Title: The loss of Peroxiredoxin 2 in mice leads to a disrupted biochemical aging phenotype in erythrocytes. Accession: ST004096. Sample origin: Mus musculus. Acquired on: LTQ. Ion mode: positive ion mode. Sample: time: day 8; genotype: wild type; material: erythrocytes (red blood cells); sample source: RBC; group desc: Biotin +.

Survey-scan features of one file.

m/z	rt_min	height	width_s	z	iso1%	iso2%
151.0	0.54	2.1e5	4	-	-	-
166.9	0.54	1.0e5	4	-	-	-
105.0	0.55	1.5e5	4	1	15	-
119.0	0.55	1.1e5	4	-	-	-
136.9	0.56	1.2e5	4	-	-	-
147.1	0.57	2.4e5	2	1	14	-
146.2	0.57	1.3e5	5	-	-	-
133.0	0.57	1.0e5	4	1	16	-
514.7	0.61	8.9e4	4	1	12	15
378.7	0.62	1.3e5	4	1	10	-
750.5	0.62	9.8e4	4	1	36	23
107.0	0.63	1.0e6	4	-	-	-
190.8	0.63	7.6e5	3	1	3	13
122.9	0.63	5.3e5	4	-	-	-
258.9	0.63	3.7e5	4	1	5	17
326.7	0.63	3.5e5	4	1	6	19
242.9	0.63	3.4e5	4	1	5	13
152.9	0.63	3.3e5	4	-	-	-
310.8	0.63	3.0e5	4	1	7	-
342.7	0.63	2.7e5	4	1	8	24
462.7	0.63	2.3e5	4	-	-	-
274.9	0.63	2.1e5	3	-	-	-
410.7	0.63	2.1e5	4	-	-	-
206.9	0.63	1.8e5	4	-	-	-
562.6	0.63	1.7e5	4	1	17	-
630.5	0.63	1.7e5	2	1	29	-
494.6	0.63	1.6e5	3	1	11	-
598.6	0.63	1.3e5	4	-	-	-
446.7	0.63	1.2e5	4	-	-	-
682.5	0.63	1.2e5	4	1	21	-
426.6	0.63	1.1e5	3	1	12	29
834.5	0.63	1.0e5	4	1	19	27
294.9	0.63	1.0e5	4	1	8	8
109.0	0.63	9.5e4	4	-	-	-
125.0	0.63	9.1e4	4	-	-	-
782.4	0.63	9.0e4	2	-	-	-
358.8	0.63	8.8e4	4	-	-	-
189.2	0.64	1.2e6	3	-	-	-
175.0	0.64	6.0e5	4	1	5	9
168.8	0.64	3.9e5	4	-	-	-
159.0	0.64	2.6e5	4	-	-	-
478.7	0.64	2.5e5	3	1	12	22
546.6	0.64	2.0e5	4	1	16	26
227.0	0.64	1.9e5	4	-	-	-
530.6	0.64	1.9e5	4	1	12	20
614.6	0.64	1.8e5	4	1	26	-
698.5	0.64	1.6e5	3	1	27	-
766.5	0.64	1.3e5	4	1	26	-
646.5	0.64	1.3e5	2	1	19	-
714.5	0.64	1.2e5	4	1	29	-
666.6	0.64	1.0e5	4	1	16	25
632.6	0.64	9.5e4	2	1	14	19
236.1	0.64	1.5e5	2	1	18	20
246.2	0.64	1.4e5	2	1	11	-
104.1	0.65	1.3e6	2	1	7	-
198.1	0.65	1.0e5	2	-	-	-
106.1	0.66	6.1e5	1	-	-	-
133.1	0.66	1.4e5	2	-	-	-
185.0	0.66	1.3e5	1	-	-	-
147.1	0.66	4.2e6	2	1	11	2
134.1	0.66	2.4e5	1	-	-	-
210.1	0.67	9.6e5	1	1	9	2
226.1	0.67	7.0e5	1	1	11	10
120.1	0.67	3.0e5	1	-	-	-
397.0	0.67	2.8e5	2	1	17	-
396.1	0.67	1.9e5	2	-	-	-
277.0	0.67	1.5e5	2	1	13	-
132.2	0.67	1.2e5	1	-	-	-
209.2	0.67	1.0e5	1	-	-	-
225.1	0.67	9.9e4	1	-	-	-
205.1	0.67	7.9e5	3	1	11	-
258.1	0.67	6.3e5	2	1	10	-
285.1	0.67	3.6e5	3	-	-	-
162.1	0.67	2.2e5	2	1	13	-
204.2	0.67	1.4e5	3	-	-	-
285.9	0.68	2.3e6	2	1	7	3
472.7	0.68	2.7e5	2	1	12	8
268.1	0.68	1.3e5	2	-	-	-
338.3	0.68	1.1e5	2	-	-	-
170.1	0.69	1.2e6	3	1	12	4
357.0	0.69	8.4e5	3	1	22	7
374.8	0.69	5.1e5	3	1	12	4
201.9	0.69	4.7e5	3	1	13	-
152.1	0.69	3.5e5	3	-	-	-
339.1	0.69	3.0e5	3	1	19	8
356.1	0.69	2.8e5	3	-	-	-
219.9	0.69	1.6e5	3	-	-	-
118.1	0.69	1.1e6	2	1	7	-
187.9	0.69	2.1e5	3	-	-	-
176.1	0.69	1.6e5	2	1	15	-
151.2	0.69	1.5e5	4	-	-	-
373.9	0.69	1.3e5	3	-	-	-
201.2	0.69	9.2e4	4	-	-	-
146.1	0.72	2.2e5	2	-	-	-
132.1	0.73	5.3e5	2	-	-	-
116.1	0.76	4.1e5	2	-	-	-
230.1	0.79	8.7e5	3	1	13	5
457.1	0.79	2.0e5	3	1	26	-
459.1	0.79	9.4e4	2	1	24	11
160.1	0.90	5.5e5	2	1	10	-
219.1	1.00	9.8e4	2	1	13	-
118.1	1.01	2.4e5	2	-	-	-
204.1	1.05	2.0e6	2	1	11	1
170.0	1.09	1.2e7	2	1	9	1
338.8	1.09	2.9e5	2	1	23	4
338.2	1.09	1.1e5	3	-	-	-
348.1	1.10	4.7e5	2	1	14	4
153.1	1.13	3.8e7	2	1	6	4
304.7	1.13	1.2e6	2	1	12	9
338.1	1.13	2.4e5	2	-	-	-
303.9	1.13	1.4e5	3	-	-	-
546.8	1.13	9.7e4	2	1	31	-
151.2	1.14	1.8e5	3	-	-	-
150.1	1.14	5.7e5	2	-	-	-
114.2	1.16	2.3e5	3	1	16	-
308.1	1.16	7.8e6	2	1	11	6
614.8	1.16	4.5e5	2	1	23	9
921.5	1.16	8.9e4	1	-	-	-
123.1	1.17	5.0e5	2	-	-	-
137.1	1.18	4.1e5	2	1	10	-
664.0	1.24	1.5e6	2	1	27	5
332.7	1.24	2.3e5	2	1	8	-
262.2	1.25	1.6e5	2	1	15	4
202.1	1.27	1.4e5	2	1	21	14
605.8	1.27	1.0e5	10	-	-	-
360.1	1.30	2.1e5	2	1	17	4
124.0	1.30	1.2e6	3	1	6	-
107.1	1.30	6.3e5	2	1	4	1
290.1	1.30	4.2e5	2	1	15	-
138.9	1.30	3.7e5	2	1	8	-
186.1	1.34	1.3e7	2	1	11	1
704.8	1.34	9.8e4	1	-	-	-
307.2	1.35	1.3e7	2	1	13	1
613.2	1.35	4.7e6	2	1	28	13
185.2	1.35	6.2e5	2	-	-	-
370.9	1.35	1.4e5	2	1	30	8
218.1	1.42	1.1e5	2	1	15	-
132.1	1.46	9.0e4	2	-	-	-
138.2	1.50	1.3e5	2	-	-	-
135.1	1.50	4.3e7	2	1	7	1
268.8	1.50	1.5e6	2	1	12	2
528.9	1.51	1.9e5	2	1	36	-
132.2	1.52	3.2e5	2	-	-	-
126.1	1.54	9.8e4	2	-	-	-
169.1	1.61	1.3e5	6	-	-	-
168.1	1.67	1.2e5	10	-	-	-
124.1	1.81	8.8e4	20	-	-	-
174.1	1.86	2.7e7	2	1	9	1
347.0	1.86	7.3e5	2	1	22	3
173.2	1.86	1.3e6	2	-	-	-
172.3	1.86	1.8e5	2	-	-	-
247.2	1.88	1.0e5	2	1	16	-
166.1	1.88	1.5e5	2	-	-	-
100.1	1.90	1.2e5	2	-	-	-
195.1	1.97	1.1e5	44	-	-	-
212.0	1.98	1.2e5	9	-	-	-
195.9	2.00	1.4e5	35	-	-	-
220.1	2.05	1.2e5	2	1	16	-
129.1	2.18	9.8e4	3	-	-	-
210.1	2.22	2.0e7	2	1	12	2
419.0	2.22	9.4e5	2	1	32	6
209.2	2.23	1.5e6	1	-	-	-
130.2	2.30	1.1e6	8	1	10	-
240.1	2.32	1.1e5	5	1	19	-
114.1	2.48	4.5e5	2	1	10	-
197.0	2.58	4.2e5	2	-	-	-
198.1	2.58	1.2e5	2	-	-	-
170.1	2.60	1.1e6	2	1	14	-
191.1	2.60	4.0e5	2	-	-	-
359.0	2.60	2.2e5	2	-	-	-
336.8	2.60	1.4e5	1	-	-	-
360.0	2.60	1.1e5	2	1	33	-
192.1	2.60	1.1e5	2	-	-	-
169.1	2.60	4.7e6	2	-	-	-
186.0	2.60	2.5e6	2	1	21	4
168.2	2.60	9.2e5	2	-	-	-
190.2	2.60	1.1e5	2	-	-	-
358.0	2.60	9.7e4	2	-	-	-
352.8	2.61	2.4e5	2	1	25	-
185.1	2.62	1.2e7	2	-	-	-
368.8	2.62	3.3e6	2	1	16	3
201.9	2.62	2.9e6	2	1	9	-
207.1	2.62	5.3e5	2	1	14	-
390.9	2.62	4.7e5	2	1	16	5
385.0	2.62	4.5e5	2	-	-	-
457.1	2.62	3.5e5	3	1	39	15
385.7	2.62	3.4e5	2	1	24	4
605.8	2.62	1.2e5	2	1	38	11
368.0	2.63	5.5e5	2	-	-	-
150.1	2.65	3.6e5	8	-	-	-
195.9	2.70	1.4e5	6	-	-	-
399.9	2.74	5.6e5	1	-	-	-
398.0	2.74	1.2e5	3	-	-	-
200.1	2.74	5.5e7	2	1	11	29
398.7	2.74	1.2e6	2	-	-	-
400.8	2.74	5.8e5	2	1	28	28
593.6	2.74	2.3e5	2	1	34	27
185.1	2.77	9.1e4	25	-	-	-
244.0	2.95	9.7e6	2	1	17	-
246.0	2.95	8.9e6	2	1	10	1
